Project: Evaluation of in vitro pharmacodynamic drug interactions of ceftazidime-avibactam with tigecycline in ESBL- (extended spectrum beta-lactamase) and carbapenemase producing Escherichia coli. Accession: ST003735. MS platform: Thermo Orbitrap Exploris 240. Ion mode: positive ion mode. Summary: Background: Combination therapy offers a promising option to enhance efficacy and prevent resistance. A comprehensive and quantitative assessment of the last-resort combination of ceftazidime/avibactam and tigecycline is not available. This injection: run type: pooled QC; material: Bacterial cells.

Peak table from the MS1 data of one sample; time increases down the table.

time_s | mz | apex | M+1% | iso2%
97 | 373.197 | 1.1e6 | - | -
97 | 171.113 | 1.0e6 | - | -
98 | 120.065 | 1.5e6 | - | -
98 | 381.163 | 1.3e6 | 22 | -
98 | 170.117 | 1.1e6 | - | -
98 | 397.137 | 9.9e5 | - | -
98 | 686.397 | 5.6e5 | - | -
99 | 603.359 | 2.2e6 | 31 | -
99 | 515.344 | 1.8e6 | - | -
99 | 280.165 | 1.6e6 | 20 | -
99 | 341.171 | 7.9e5 | - | -
100 | 257.149 | 4.9e6 | 13 | -
100 | 271.165 | 4.0e6 | 14 | -
100 | 243.170 | 2.9e6 | - | -
100 | 329.207 | 2.2e6 | 16 | -
100 | 416.239 | 2.0e6 | - | -
100 | 501.328 | 1.5e6 | - | -
100 | 359.217 | 1.5e6 | - | -
100 | 279.132 | 8.7e5 | - | -
100 | 169.097 | 8.5e5 | - | -
100 | 140.070 | 6.0e5 | - | -
100 | 598.380 | 5.8e5 | - | -
101 | 552.339 | 5.0e6 | - | -
101 | 315.191 | 3.7e6 | - | -
101 | 345.202 | 3.7e6 | - | -
101 | 414.260 | 2.5e6 | - | -
101 | 305.149 | 1.7e6 | - | -
101 | 363.191 | 1.5e6 | - | -
101 | 420.249 | 1.5e6 | - | -
101 | 402.238 | 1.4e6 | - | -
101 | 411.260 | 1.2e6 | - | -
101 | 228.123 | 9.2e5 | - | -
101 | 442.254 | 9.1e5 | - | -
101 | 214.107 | 8.8e5 | - | -
101 | 430.254 | 7.6e5 | - | -
101 | 589.380 | 6.9e5 | - | -
101 | 501.292 | 6.1e5 | - | -
101 | 354.202 | 5.3e5 | - | -
101 | 225.123 | 6.1e6 | - | -
101 | 166.086 | 6.0e6 | 12 | -
101 | 197.128 | 5.8e6 | - | -
101 | 215.139 | 5.8e6 | - | -
101 | 291.134 | 5.8e6 | - | -
101 | 324.192 | 5.0e6 | - | -
101 | 247.111 | 5.0e6 | - | -
101 | 261.090 | 5.0e6 | - | -
101 | 328.187 | 4.9e6 | 13 | -
101 | 344.218 | 4.7e6 | - | -
101 | 355.165 | 4.5e6 | - | -
101 | 334.176 | 4.5e6 | - | -
101 | 211.108 | 3.9e6 | - | -
101 | 618.313 | 3.9e6 | - | -
101 | 343.186 | 3.9e6 | - | -
101 | 274.176 | 3.9e6 | - | -
101 | 261.127 | 3.5e6 | - | -
101 | 390.202 | 3.3e6 | - | -
101 | 338.207 | 3.1e6 | - | -
101 | 484.265 | 3.1e6 | - | -
101 | 72.081 | 3.1e6 | - | -
101 | 598.344 | 3.0e6 | - | -
101 | 150.058 | 2.3e6 | - | -
101 | 372.213 | 2.1e6 | - | -
101 | 330.202 | 2.1e6 | - | -
101 | 293.149 | 2.1e6 | - | -
101 | 370.197 | 2.1e6 | - | -
101 | 326.171 | 2.1e6 | - | -
101 | 137.107 | 2.0e6 | - | -
101 | 452.218 | 1.9e6 | - | -
101 | 312.192 | 1.9e6 | - | -
101 | 288.192 | 1.9e6 | - | -
101 | 377.170 | 1.8e6 | - | -
101 | 413.239 | 1.8e6 | - | -
101 | 402.223 | 1.8e6 | - | -
101 | 378.148 | 1.7e6 | - | -
101 | 228.134 | 1.7e6 | - | -
101 | 365.170 | 1.7e6 | - | -
101 | 424.244 | 1.6e6 | - | -
101 | 172.097 | 1.6e6 | - | -
101 | 570.349 | 1.6e6 | - | -
101 | 596.365 | 1.5e6 | - | -
101 | 208.097 | 1.5e6 | - | -
101 | 349.176 | 1.5e6 | - | -
101 | 371.229 | 1.4e6 | - | -
101 | 457.265 | 1.4e6 | - | -
101 | 400.244 | 1.4e6 | - | -
101 | 123.055 | 1.4e6 | - | -
101 | 329.171 | 1.3e6 | - | -
101 | 496.276 | 1.3e6 | - | -
101 | 346.176 | 1.3e6 | - | -
101 | 351.191 | 1.3e6 | - | -
101 | 364.184 | 1.2e6 | - | -
101 | 347.196 | 1.2e6 | - | -
101 | 233.095 | 1.2e6 | - | -
101 | 323.160 | 1.2e6 | - | -
101 | 296.197 | 1.1e6 | - | -
101 | 404.218 | 1.1e6 | - | -
101 | 283.165 | 1.1e6 | - | -
101 | 157.097 | 1.1e6 | - | -
101 | 313.176 | 1.0e6 | - | -
101 | 287.160 | 9.8e5 | - | -
101 | 223.108 | 9.7e5 | - | -
101 | 337.176 | 9.4e5 | - | -
101 | 386.207 | 9.4e5 | - | -
101 | 556.333 | 9.2e5 | - | -
101 | 372.192 | 9.2e5 | - | -
101 | 182.081 | 8.6e5 | - | -
101 | 380.158 | 8.4e5 | - | -
101 | 406.233 | 8.3e5 | - | -
101 | 385.244 | 8.1e5 | - | -
101 | 308.160 | 8.0e5 | - | -
101 | 384.212 | 7.8e5 | - | -
101 | 367.185 | 7.8e5 | - | -
101 | 325.175 | 7.8e5 | - | -
101 | 311.139 | 7.4e5 | - | -
101 | 420.212 | 7.3e5 | - | -
101 | 84.043 | 7.2e5 | - | -
101 | 378.202 | 7.0e5 | - | -
101 | 478.254 | 6.9e5 | - | -
101 | 329.113 | 6.8e5 | - | -
101 | 450.223 | 6.7e5 | - | -
101 | 441.271 | 6.6e5 | - | -
101 | 317.170 | 6.6e5 | - | -
101 | 269.149 | 6.4e5 | - | -
101 | 299.160 | 6.3e5 | - | -
101 | 254.150 | 6.3e5 | - | -
101 | 365.207 | 6.1e5 | - | -
101 | 412.263 | 6.0e5 | - | -
101 | 212.092 | 5.9e5 | - | -
101 | 397.244 | 5.9e5 | - | -
101 | 249.123 | 5.6e5 | - | -
101 | 310.176 | 5.6e5 | - | -
102 | 620.365 | 4.6e6 | 32 | -
102 | 295.111 | 3.9e6 | - | -
102 | 183.113 | 2.6e6 | - | -
102 | 201.123 | 2.5e6 | - | -
102 | 683.433 | 2.5e6 | 48 | -
102 | 229.118 | 2.3e6 | - | -
102 | 685.449 | 2.3e6 | 37 | -
102 | 669.417 | 2.0e6 | 31 | 20
102 | 572.365 | 2.0e6 | - | -
102 | 600.396 | 1.9e6 | 36 | -
102 | 699.464 | 1.7e6 | - | -
102 | 570.313 | 1.6e6 | - | -
102 | 60.044 | 1.6e6 | - | -
102 | 468.234 | 1.3e6 | - | -
102 | 618.352 | 1.2e6 | - | -
102 | 408.213 | 1.2e6 | - | -
102 | 310.212 | 1.1e6 | - | -
102 | 187.108 | 1.0e6 | - | -
102 | 657.418 | 1.0e6 | - | -
102 | 189.102 | 1.0e6 | - | -
102 | 130.050 | 9.7e5 | - | -
102 | 215.175 | 9.4e5 | - | -
102 | 634.380 | 7.0e5 | - | -
102 | 592.345 | 6.7e5 | - | -
103 | 210.135 | 6.1e6 | - | -
103 | 412.223 | 6.0e6 | 22 | -
103 | 443.323 | 1.9e6 | - | -
103 | 552.375 | 1.7e6 | 27 | -
103 | 126.055 | 1.7e6 | - | -
103 | 482.297 | 1.3e6 | - | -
103 | 455.323 | 1.3e6 | - | -
103 | 452.277 | 9.1e5 | - | -
103 | 337.223 | 8.1e5 | - | -
104 | 185.092 | 6.0e6 | - | -
104 | 227.103 | 4.8e6 | 11 | -
104 | 276.134 | 1.5e6 | - | -
104 | 171.149 | 1.2e6 | - | -
104 | 169.133 | 1.0e6 | - | -
104 | 150.091 | 6.0e5 | - | -
104 | 74.060 | 5.8e5 | - | -
105 | 406.197 | 4.3e6 | 22 | -
105 | 382.140 | 3.6e6 | 27 | -
105 | 209.092 | 2.8e6 | 12 | -
105 | 650.375 | 1.1e6 | 36 | -
105 | 195.113 | 1.1e6 | - | -
105 | 245.192 | 1.0e6 | - | -
105 | 364.129 | 8.0e5 | - | -
105 | 469.229 | 6.9e5 | - | -
105 | 265.118 | 5.7e5 | - | -
106 | 768.522 | 2.2e6 | 42 | -
106 | 782.537 | 1.8e6 | 47 | -
106 | 784.554 | 1.6e6 | 46 | 15
106 | 655.438 | 1.1e6 | 43 | -
106 | 881.606 | 1.0e6 | 53 | -
106 | 626.318 | 7.0e5 | - | -
106 | 247.190 | 6.1e5 | - | -
106 | 263.150 | 5.8e5 | - | -
107 | 560.401 | 1.7e6 | 31 | -
107 | 245.194 | 1.2e6 | - | -
107 | 220.118 | 1.0e6 | - | -
107 | 369.166 | 1.0e6 | 23 | -
107 | 156.113 | 9.2e5 | - | -
107 | 129.066 | 8.2e5 | - | -
107 | 351.155 | 7.6e5 | - | -
107 | 573.349 | 6.0e5 | - | -
108 | 385.197 | 5.3e6 | 18 | 6
108 | 629.374 | 1.2e6 | 37 | -
108 | 516.339 | 8.9e5 | 33 | -
108 | 158.081 | 7.6e5 | - | -
108 | 76.039 | 6.1e5 | - | -
109 | 176.092 | 9.4e5 | - | -
110 | 360.159 | 5.0e6 | 18 | -
110 | 604.337 | 2.0e6 | 28 | -
110 | 459.260 | 1.3e6 | - | -
110 | 245.179 | 1.1e6 | - | -
110 | 483.260 | 5.4e5 | - | -
111 | 272.160 | 3.0e6 | 13 | -
111 | 227.081 | 1.5e6 | - | -
111 | 602.285 | 1.1e6 | 26 | -
111 | 120.081 | 1.0e6 | - | -
111 | 419.181 | 9.3e5 | - | -
111 | 192.102 | 8.2e5 | - | -
111 | 638.321 | 5.8e5 | - | -
112 | 489.274 | 2.0e6 | 21 | -
112 | 179.118 | 1.2e6 | - | -
112 | 122.073 | 1.0e6 | - | -
112 | 167.118 | 9.4e5 | - | -
112 | 218.102 | 6.6e5 | - | -
112 | 523.258 | 5.4e5 | - | -
113 | 352.133 | 7.3e5 | - | -
114 | 463.289 | 2.1e6 | 20 | -
114 | 137.107 | 2.0e6 | - | -
114 | 195.076 | 1.7e6 | - | -
114 | 510.328 | 1.6e6 | - | -
114 | 101.107 | 1.5e6 | - | -
114 | 149.107 | 1.3e6 | - | -
114 | 643.438 | 1.2e6 | - | -
114 | 479.263 | 1.0e6 | - | -
114 | 378.148 | 7.0e5 | - | -
114 | 323.139 | 1.9e6 | 16 | -
114 | 360.213 | 1.6e6 | - | -
114 | 400.255 | 8.8e5 | - | -
114 | 315.210 | 7.8e5 | - | -
114 | 492.290 | 7.4e5 | - | -
114 | 558.349 | 7.1e5 | - | -
114 | 503.217 | 6.6e5 | - | -
114 | 350.207 | 5.8e5 | - | -
114 | 434.240 | 5.5e5 | - | -
115 | 320.124 | 6.1e6 | 17 | -
115 | 122.096 | 4.6e6 | 10 | -
115 | 340.187 | 4.4e6 | - | -
115 | 105.070 | 3.7e6 | - | -
115 | 473.276 | 2.2e6 | 31 | -
115 | 302.113 | 1.9e6 | 21 | -
115 | 317.134 | 1.7e6 | 18 | -
115 | 212.103 | 9.5e5 | - | -
115 | 756.522 | 7.9e5 | - | -
115 | 564.302 | 6.9e5 | - | -
116 | 122.081 | 5.1e6 | - | -
116 | 691.449 | 8.7e5 | 51 | -
116 | 471.281 | 6.5e5 | - | -
116 | 231.162 | 5.5e5 | - | -
117 | 487.312 | 1.7e6 | 29 | -
117 | 582.313 | 1.0e6 | 41 | -
117 | 378.238 | 1.0e6 | 27 | -
117 | 562.250 | 7.4e5 | - | -
118 | 245.150 | 5.2e6 | 14 | -
118 | 227.103 | 3.6e6 | 12 | -
119 | 584.365 | 5.1e6 | 32 | -
119 | 471.245 | 2.7e6 | 22 | -
119 | 473.296 | 1.1e6 | 29 | -
119 | 399.260 | 1.1e6 | 22 | -
119 | 507.242 | 1.0e6 | 35 | -
119 | 374.228 | 9.4e5 | - | -
119 | 175.086 | 8.2e5 | - | -
119 | 201.160 | 6.6e5 | - | -
119 | 568.333 | 6.2e5 | - | -
119 | 244.202 | 5.5e5 | - | -
120 | 317.226 | 3.4e6 | 9 | -
120 | 70.065 | 2.4e6 | - | -
120 | 344.245 | 1.5e6 | - | -
120 | 120.081 | 1.1e6 | - | -
120 | 681.417 | 9.7e5 | - | -
120 | 590.330 | 9.2e5 | - | -
120 | 305.170 | 7.4e5 | - | -
120 | 346.143 | 7.2e5 | - | -
120 | 519.244 | 6.9e5 | - | -
120 | 410.171 | 6.0e5 | - | -
121 | 587.384 | 8.3e5 | - | -
121 | 341.190 | 6.9e5 | - | -
121 | 216.142 | 6.0e5 | - | -
121 | 132.065 | 6.0e5 | - | -
123 | 440.181 | 1.5e6 | 28 | -
123 | 226.119 | 8.0e5 | - | -
124 | 323.139 | 1.5e6 | - | -
124 | 273.127 | 1.2e6 | - | -
124 | 298.176 | 9.8e5 | - | -
124 | 97.076 | 7.0e5 | - | -
124 | 339.166 | 6.6e5 | - | -
124 | 585.433 | 6.4e5 | - | -
124 | 228.419 | 5.5e5 | - | -
125 | 659.469 | 4.7e6 | 41 | 10
125 | 671.469 | 4.4e6 | 36 | 5
125 | 719.469 | 1.3e6 | 47 | -
125 | 443.250 | 7.3e5 | - | -
125 | 606.387 | 6.7e5 | - | -
125 | 337.195 | 6.1e5 | - | -
125 | 608.401 | 5.7e5 | 52 | -
126 | 199.180 | 6.2e6 | 14 | -
126 | 588.432 | 5.5e6 | 30 | 6
126 | 574.417 | 4.9e6 | 30 | 4
126 | 366.236 | 3.8e6 | 21 | -
126 | 709.482 | 3.7e6 | 27 | 10
126 | 293.113 | 2.8e6 | - | -
126 | 86.095 | 2.6e6 | - | -
126 | 314.171 | 9.9e5 | - | -
126 | 76.389 | 7.2e5 | - | -
126 | 725.456 | 6.9e5 | 61 | -
126 | 371.207 | 6.8e5 | - | -
126 | 365.207 | 5.3e5 | - | -
127 | 345.251 | 3.5e6 | - | -
127 | 382.210 | 2.5e6 | 23 | 9
127 | 707.467 | 1.2e6 | 38 | -
127 | 247.111 | 8.2e5 | - | -
127 | 326.244 | 8.1e5 | - | -
127 | 679.437 | 6.4e5 | 47 | -
127 | 86.064 | 6.1e5 | - | -
127 | 185.165 | 2.7e6 | 12 | -
127 | 165.102 | 1.6e6 | - | -
127 | 371.160 | 5.3e5 | - | -
128 | 212.103 | 1.3e6 | - | -
128 | 231.162 | 1.1e6 | - | -
128 | 228.417 | 8.2e5 | - | -
129 | 622.417 | 1.4e6 | 42 | -
129 | 419.181 | 1.3e6 | 20 | -
130 | 392.181 | 2.8e6 | 26 | -
130 | 369.213 | 8.5e5 | - | -
130 | 102.055 | 6.8e5 | - | -
131 | 183.149 | 1.2e6 | - | -
131 | 170.081 | 1.2e6 | - | -
131 | 269.186 | 7.9e5 | - | -
131 | 705.451 | 7.6e5 | 37 | -
131 | 85.560 | 5.3e5 | - | -
132 | 120.081 | 2.2e6 | - | -
132 | 277.122 | 1.4e6 | - | -
132 | 470.297 | 1.1e6 | - | -
132 | 380.194 | 1.0e6 | - | -
132 | 279.134 | 9.2e5 | - | -
132 | 123.092 | 8.2e5 | - | -
132 | 196.144 | 6.8e5 | - | -
132 | 229.147 | 5.4e5 | - | -
133 | 70.064 | 2.6e6 | - | -
133 | 211.144 | 1.8e6 | 18 | -
133 | 592.381 | 1.8e6 | 41 | -
133 | 364.220 | 1.3e6 | 27 | -
133 | 102.102 | 1.3e6 | - | -
133 | 231.176 | 1.1e6 | - | -
133 | 279.159 | 8.7e5 | - | -
133 | 780.522 | 6.8e5 | - | -
134 | 136.062 | 3.8e6 | - | -
134 | 657.454 | 3.2e6 | 47 | -
134 | 343.236 | 2.1e6 | - | -
134 | 342.252 | 1.5e6 | - | -
134 | 570.385 | 1.5e6 | 37 | -
134 | 306.144 | 1.4e6 | - | -
134 | 323.139 | 9.8e5 | - | -
134 | 342.223 | 9.0e5 | - | -
134 | 712.411 | 8.5e5 | 42 | -
134 | 647.375 | 6.1e5 | - | -
135 | 669.454 | 3.4e6 | 43 | -
135 | 408.249 | 1.9e6 | 28 | -
135 | 456.234 | 9.5e5 | 27 | -
135 | 280.167 | 6.7e5 | - | -
135 | 120.078 | 6.3e5 | - | -
135 | 557.333 | 5.7e5 | - | -
136 | 289.154 | 3.9e6 | 18 | -
136 | 120.081 | 2.4e6 | - | -
136 | 649.343 | 1.3e6 | 44 | -
136 | 219.080 | 1.2e6 | - | -
136 | 228.418 | 6.0e5 | - | -
137 | 271.165 | 1.2e6 | - | -
137 | 279.160 | 9.2e5 | - | -
137 | 135.092 | 8.7e5 | - | -
138 | 132.102 | 4.5e6 | - | -
138 | 251.141 | 1.1e6 | - | -
138 | 410.171 | 1.1e6 | 26 | -
138 | 251.158 | 1.1e6 | - | -
138 | 289.139 | 1.0e6 | - | -
138 | 768.521 | 8.8e5 | 46 | -
138 | 215.102 | 8.7e5 | - | -
138 | 303.170 | 5.4e5 | - | -
139 | 482.297 | 1.3e6 | 32 | -
139 | 602.347 | 5.5e5 | - | -
139 | 224.092 | 5.3e5 | - | -
141 | 514.323 | 1.8e6 | - | -
141 | 259.129 | 5.3e5 | - | -
141 | 139.050 | 3.1e6 | - | -
141 | 300.155 | 2.0e6 | - | -
141 | 601.343 | 1.3e6 | - | -
141 | 377.145 | 1.0e6 | - | -
141 | 677.434 | 9.6e5 | - | -
141 | 621.323 | 7.9e5 | 35 | -
141 | 251.138 | 7.9e5 | - | -
141 | 356.265 | 6.4e5 | - | -
141 | 362.211 | 6.0e5 | - | -
141 | 229.161 | 5.3e5 | - | -
142 | 378.238 | 1.1e6 | 21 | -
142 | 303.191 | 8.5e5 | - | -
142 | 449.273 | 8.4e5 | - | -
